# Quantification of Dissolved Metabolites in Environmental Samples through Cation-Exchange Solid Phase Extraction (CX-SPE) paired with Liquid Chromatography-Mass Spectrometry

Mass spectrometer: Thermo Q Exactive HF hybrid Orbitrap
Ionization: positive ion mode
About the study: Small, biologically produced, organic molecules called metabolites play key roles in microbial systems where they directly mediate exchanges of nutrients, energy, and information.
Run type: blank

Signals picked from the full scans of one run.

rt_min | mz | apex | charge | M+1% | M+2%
0.04 | 91.055 | 1.4e6 | - | - | -
0.04 | 149.045 | 2.2e5 | - | - | -
0.04 | 95.086 | 1.1e5 | - | - | -
0.06 | 71.050 | 3.2e5 | - | - | -
0.06 | 170.027 | 2.1e5 | - | - | -
0.06 | 159.011 | 1.7e5 | - | - | -
0.09 | 98.072 | 1.4e7 | - | - | -
0.09 | 85.077 | 1.3e7 | - | - | -
0.09 | 74.061 | 1.2e7 | - | - | -
0.09 | 60.045 | 7.6e6 | 1 | 5 | -
0.09 | 83.061 | 7.3e6 | - | - | -
0.09 | 76.040 | 5.7e6 | - | - | -
0.09 | 99.056 | 4.3e6 | - | - | -
0.09 | 137.082 | 3.4e6 | - | - | -
0.09 | 75.056 | 3.1e6 | - | - | -
0.09 | 113.071 | 2.4e6 | - | - | -
0.09 | 87.056 | 1.9e6 | - | - | -
0.09 | 71.061 | 1.8e6 | - | - | -
0.09 | 101.035 | 1.3e6 | - | - | -
0.09 | 70.066 | 9.6e5 | - | - | -
0.09 | 86.061 | 9.1e5 | - | - | -
0.09 | 115.050 | 7.8e5 | - | - | -
0.09 | 72.045 | 7.0e5 | - | - | -
0.09 | 138.066 | 6.9e5 | - | - | -
0.09 | 90.055 | 5.7e5 | - | - | -
0.09 | 153.077 | 5.2e5 | - | - | -
0.09 | 163.098 | 4.3e5 | - | - | -
0.09 | 103.051 | 2.7e5 | - | - | -
0.09 | 102.055 | 2.4e5 | - | - | -
0.09 | 136.022 | 1.7e5 | - | - | -
0.09 | 116.071 | 1.6e5 | - | - | -
0.09 | 106.049 | 1.3e5 | - | - | -
0.10 | 214.089 | 2.3e8 | 1 | 11 | 4
0.10 | 84.056 | 3.0e7 | - | - | -
0.10 | 158.027 | 2.9e7 | 1 | 6 | 4
0.10 | 179.093 | 2.3e7 | - | - | -
0.10 | 124.087 | 2.1e7 | - | - | -
0.10 | 85.040 | 1.4e7 | - | - | -
0.10 | 141.000 | 8.2e6 | 1 | 6 | 4
0.10 | 231.116 | 7.8e6 | 1 | 9 | 4
0.10 | 123.079 | 6.6e6 | - | - | -
0.10 | 118.065 | 4.3e6 | 1 | 9 | -
0.10 | 126.066 | 4.1e6 | - | - | -
0.10 | 77.039 | 3.7e6 | - | - | -
0.10 | 81.045 | 3.5e6 | - | - | -
0.10 | 212.074 | 2.4e6 | 1 | 13 | -
0.10 | 68.050 | 2.0e6 | - | - | -
0.10 | 125.082 | 1.9e6 | - | - | -
0.10 | 95.050 | 1.6e6 | - | - | -
0.10 | 120.056 | 1.3e6 | - | - | -
0.10 | 112.051 | 1.2e6 | - | - | -
0.10 | 96.056 | 1.0e6 | - | - | -
0.10 | 100.040 | 8.9e5 | - | - | -
0.10 | 105.045 | 7.6e5 | - | - | -
0.10 | 102.092 | 7.2e5 | - | - | -
0.10 | 69.045 | 6.7e5 | - | - | -
0.10 | 153.090 | 5.3e5 | - | - | -
0.10 | 210.058 | 3.9e5 | - | - | -
0.10 | 80.050 | 2.5e5 | - | - | -
0.10 | 97.040 | 1.9e5 | - | - | -
0.10 | 70.041 | 1.6e5 | - | - | -
0.10 | 273.127 | 1.5e5 | - | - | -
0.10 | 66.035 | 1.4e5 | - | - | -
0.12 | 74.097 | 4.3e7 | 1 | 5 | -
0.12 | 111.092 | 1.6e7 | - | - | -
0.12 | 88.076 | 6.1e6 | 1 | 4 | -
0.12 | 72.081 | 3.4e6 | 1 | 4 | -
0.12 | 99.092 | 3.0e6 | 1 | 5 | -
0.12 | 113.108 | 2.6e6 | - | - | -
0.12 | 115.123 | 2.6e6 | - | - | -
0.12 | 125.108 | 2.0e6 | - | - | -
0.12 | 102.128 | 1.5e6 | - | - | -
0.12 | 100.113 | 1.2e6 | - | - | -
0.12 | 114.092 | 8.2e5 | - | - | -
0.12 | 259.148 | 7.8e5 | - | - | -
0.12 | 112.076 | 7.4e5 | - | - | -
0.12 | 96.081 | 6.4e5 | - | - | -
0.12 | 98.097 | 5.8e5 | - | - | -
0.12 | 116.107 | 5.1e5 | - | - | -
0.12 | 61.040 | 4.3e5 | - | - | -
0.12 | 156.150 | 3.7e5 | - | - | -
0.12 | 134.118 | 3.6e5 | - | - | -
0.12 | 130.086 | 3.4e5 | - | - | -
0.12 | 101.108 | 2.9e5 | - | - | -
0.12 | 132.102 | 2.8e5 | - | - | -
0.12 | 67.042 | 2.1e5 | - | - | -
0.12 | 155.118 | 1.5e5 | - | - | -
0.12 | 154.134 | 1.3e5 | - | - | -
0.12 | 89.035 | 1.2e5 | - | - | -
0.12 | 170.129 | 1.1e5 | - | - | -
0.14 | 90.092 | 2.5e6 | 1 | 3 | -
0.14 | 149.023 | 1.2e6 | 1 | 8 | -
0.14 | 428.276 | 5.6e5 | 1 | 22 | -
0.14 | 100.076 | 4.7e5 | - | - | -
0.14 | 73.040 | 3.9e5 | - | - | -
0.14 | 269.035 | 2.4e5 | - | - | -
0.14 | 339.345 | 2.0e5 | - | - | -
0.14 | 341.104 | 2.0e5 | - | - | -
0.15 | 270.148 | 1.4e6 | 1 | 9 | -
0.15 | 382.130 | 1.1e6 | 1 | 7 | -
0.15 | 177.055 | 4.0e5 | 1 | 12 | -
0.15 | 223.097 | 2.9e5 | 1 | 13 | -
0.15 | 257.154 | 2.0e5 | - | - | -
0.15 | 396.395 | 1.4e5 | - | - | -
0.17 | 441.271 | 2.2e5 | - | - | -
0.17 | 154.990 | 1.4e5 | - | - | -
0.18 | 309.041 | 4.6e6 | 1 | 4 | -
0.18 | 296.046 | 1.8e6 | - | - | -
0.18 | 354.099 | 8.3e5 | - | - | -
0.30 | 62.982 | 1.5e5 | - | - | -
0.37 | 128.954 | 2.6e5 | - | - | -
0.37 | 212.033 | 1.3e5 | - | - | -
0.38 | 88.113 | 1.3e5 | - | - | -
0.54 | 111.092 | 3.0e5 | - | - | -
0.63 | 272.970 | 2.5e5 | - | - | -
0.79 | 93.041 | 1.7e5 | - | - | -
0.95 | 92.037 | 2.8e6 | - | - | -
1.00 | 265.004 | 2.6e5 | - | - | -
1.01 | 213.094 | 1.1e5 | - | - | -
1.06 | 105.045 | 1.4e5 | - | - | -
1.30 | 214.099 | 1.9e5 | - | - | -
1.31 | 100.076 | 2.8e5 | - | - | -
1.41 | 436.343 | 1.5e5 | 1 | 30 | -
1.41 | 449.338 | 1.5e5 | 1 | 31 | -
1.50 | 473.265 | 7.2e5 | 1 | 30 | 5
1.50 | 415.212 | 2.9e5 | 1 | 33 | -
1.52 | 432.238 | 3.0e5 | 1 | 23 | -
1.52 | 460.270 | 2.8e5 | 1 | 28 | -
1.52 | 268.170 | 1.4e5 | - | - | -
1.53 | 253.122 | 1.1e5 | - | - | -
1.64 | 158.154 | 5.4e5 | 1 | 10 | -
1.66 | 309.227 | 3.2e5 | 1 | 15 | -
1.66 | 228.196 | 2.4e5 | 1 | 15 | -
1.67 | 217.107 | 4.1e5 | 1 | 13 | -
1.67 | 226.180 | 1.8e5 | - | - | -
1.67 | 113.060 | 1.6e5 | - | - | -
1.67 | 244.191 | 1.2e5 | - | - | -
1.67 | 173.081 | 1.2e5 | - | - | -
1.67 | 315.111 | 1.2e5 | - | - | -
1.67 | 234.134 | 1.2e5 | - | - | -
1.71 | 73.077 | 2.0e5 | - | - | -
1.72 | 251.185 | 7.5e5 | 1 | 12 | -
1.72 | 163.133 | 4.1e5 | 1 | 9 | -
1.72 | 298.186 | 1.7e5 | - | - | -
1.72 | 149.060 | 1.4e5 | - | - | -
1.74 | 237.133 | 2.7e5 | 1 | 12 | -
1.74 | 254.160 | 2.5e5 | - | - | -
1.74 | 136.112 | 1.9e5 | - | - | -
1.74 | 314.217 | 1.3e5 | - | - | -
1.74 | 144.138 | 1.1e5 | - | - | -
1.75 | 87.045 | 3.6e5 | - | - | -
1.77 | 193.107 | 2.8e5 | - | - | -
1.77 | 270.191 | 1.3e5 | - | - | -
1.77 | 253.165 | 1.1e5 | - | - | -
1.78 | 198.128 | 3.5e6 | 1 | 16 | 1
1.78 | 91.055 | 6.4e5 | 1 | 8 | -
1.78 | 210.134 | 2.2e5 | - | - | -
1.78 | 73.065 | 1.7e5 | - | - | -
1.78 | 506.162 | 1.2e5 | 1 | 21 | -
1.78 | 150.091 | 1.2e5 | - | - | -
1.78 | 149.117 | 1.1e5 | - | - | -
1.78 | 433.284 | 1.1e5 | - | - | -
1.83 | 122.097 | 3.0e5 | 1 | 10 | -
1.83 | 156.138 | 2.4e5 | 1 | 12 | -
1.83 | 99.092 | 1.3e5 | - | - | -
1.85 | 432.281 | 4.6e5 | - | - | -
1.85 | 193.144 | 4.3e5 | 1 | 9 | -
1.85 | 238.201 | 1.8e5 | - | - | -
1.85 | 158.097 | 1.5e5 | - | - | -
1.88 | 388.254 | 1.0e6 | 1 | 20 | 3
1.88 | 135.102 | 1.8e5 | - | - | -
1.89 | 142.123 | 1.2e5 | - | - | -
1.91 | 344.228 | 1.8e6 | 1 | 16 | 3
1.91 | 87.056 | 3.2e5 | - | - | -
1.91 | 327.201 | 2.9e5 | 1 | 18 | -
1.91 | 108.081 | 1.3e5 | - | - | -
1.92 | 144.081 | 1.9e5 | - | - | -
1.92 | 446.260 | 1.6e5 | 1 | 22 | -
1.92 | 239.139 | 1.4e5 | - | - | -
1.96 | 300.202 | 2.3e6 | 1 | 14 | 2
1.96 | 283.175 | 1.4e6 | 1 | 14 | -
2.00 | 130.065 | 1.4e5 | - | - | -
2.03 | 313.176 | 1.2e5 | - | - | -
2.05 | 239.149 | 6.5e6 | 1 | 11 | 2
2.05 | 256.176 | 2.0e6 | 1 | 10 | 2
2.05 | 402.234 | 4.5e5 | 1 | 18 | -
2.05 | 284.207 | 3.5e5 | 1 | 16 | 7
2.05 | 138.091 | 1.7e5 | - | - | -
2.08 | 100.076 | 9.3e5 | 1 | 5 | -
2.11 | 213.094 | 1.1e5 | - | - | -
2.14 | 195.123 | 7.4e6 | 1 | 9 | 1
2.14 | 114.092 | 3.5e6 | 1 | 6 | -
2.14 | 212.149 | 8.2e5 | 1 | 8 | -
2.14 | 240.181 | 6.5e5 | 1 | 10 | -
2.14 | 89.060 | 1.8e5 | - | - | -
2.14 | 177.112 | 1.4e5 | - | - | -
2.16 | 133.086 | 2.4e5 | - | - | -
2.17 | 358.207 | 7.9e5 | 1 | 14 | -
2.17 | 124.076 | 1.2e5 | - | - | -
2.21 | 135.097 | 4.4e5 | 1 | 18 | -
